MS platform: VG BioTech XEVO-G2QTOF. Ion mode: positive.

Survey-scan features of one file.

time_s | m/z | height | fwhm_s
17 | 97.967 | 1.0e2 | 3
32 | 141.958 | 8.4e1 | 3
32 | 99.969 | 3.6e1 | 4
35 | 141.961 | 4.3e1 | 3
37 | 97.969 | 1.4e2 | 3
56 | 116.070 | 1.1e3 | 5
82 | 82.028 | 5.3e2 | 4
82 | 100.039 | 1.0e2 | 5
82 | 85.029 | 4.2e1 | 4
89 | 84.044 | 3.4e2 | 10
107 | 122.062 | 1.1e2 | 4
107 | 122.073 | 8.5e1 | 3
107 | 91.056 | 1.7e2 | 6
108 | 93.070 | 1.4e2 | 4
108 | 138.096 | 6.1e1 | 7
108 | 103.059 | 8.2e1 | 3
109 | 121.065 | 3.1e3 | 5
109 | 77.037 | 7.2e1 | 4
111 | 138.092 | 1.4e2 | 4
111 | 103.054 | 1.4e2 | 4
124 | 119.048 | 1.1e2 | 3
130 | 163.036 | 1.4e2 | 2
136 | 163.040 | 5.6e2 | 2
161 | 89.038 | 9.2e1 | 8
161 | 72.079 | 5.3e1 | 4
161 | 265.155 | 1.3e3 | 4
161 | 145.028 | 1.0e3 | 3
161 | 248.123 | 1.2e2 | 3
162 | 177.054 | 1.7e3 | 4
162 | 117.033 | 3.4e2 | 6
162 | 266.163 | 1.7e2 | 3
162 | 134.035 | 6.8e1 | 5
185 | 163.038 | 8.5e3 | 4
185 | 145.028 | 9.2e2 | 4
186 | 135.044 | 7.0e2 | 3
186 | 89.037 | 1.3e2 | 3
186 | 355.101 | 4.2e2 | 4
186 | 117.032 | 3.3e2 | 4
206 | 220.096 | 3.2e2 | 4
206 | 471.243 | 1.8e2 | 4
